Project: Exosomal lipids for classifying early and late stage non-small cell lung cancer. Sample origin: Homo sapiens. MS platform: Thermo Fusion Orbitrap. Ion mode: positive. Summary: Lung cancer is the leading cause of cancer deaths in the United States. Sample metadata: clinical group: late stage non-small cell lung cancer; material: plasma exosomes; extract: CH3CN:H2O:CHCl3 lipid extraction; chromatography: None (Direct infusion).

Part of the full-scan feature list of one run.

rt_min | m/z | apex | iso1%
2.22 | 533.341 | 7.1e4 | -
2.31 | 529.462 | 1.2e6 | -
2.31 | 877.805 | 4.6e5 | -
2.31 | 529.399 | 4.2e5 | -
2.31 | 898.786 | 4.0e5 | 50
2.31 | 787.604 | 2.9e5 | 27
2.31 | 752.749 | 2.8e5 | 44
2.31 | 850.786 | 2.7e5 | 60
2.31 | 725.721 | 2.5e5 | -
2.31 | 711.705 | 2.3e5 | -
2.31 | 473.399 | 2.2e5 | -
2.31 | 526.431 | 2.2e5 | -
2.31 | 268.263 | 2.1e5 | -
2.31 | 684.203 | 1.9e5 | -
2.31 | 377.153 | 1.8e5 | -
2.31 | 367.196 | 1.7e5 | -
2.31 | 482.405 | 1.6e5 | -
2.31 | 896.718 | 1.5e5 | -
2.31 | 569.433 | 1.5e5 | -
2.31 | 897.731 | 1.4e5 | -
2.31 | 414.431 | 1.4e5 | -
2.31 | 652.411 | 1.3e5 | -
2.31 | 717.616 | 1.2e5 | -
2.31 | 740.713 | 1.2e5 | -
2.31 | 760.577 | 1.2e5 | -
2.31 | 256.300 | 1.1e5 | -
2.31 | 904.833 | 1.1e5 | 64
2.31 | 780.780 | 9.5e4 | -
2.31 | 496.340 | 8.6e4 | -
2.31 | 609.389 | 8.5e4 | -
2.31 | 540.535 | 8.1e4 | -
2.31 | 459.280 | 7.9e4 | -
2.31 | 386.399 | 7.9e4 | -
2.31 | 214.253 | 7.2e4 | -
2.31 | 704.578 | 7.0e4 | -
2.31 | 894.703 | 6.8e4 | -
2.40 | 203.086 | 1.2e6 | -
2.40 | 261.185 | 2.6e5 | -
2.40 | 173.450 | 1.9e5 | -
2.40 | 898.734 | 1.5e5 | -
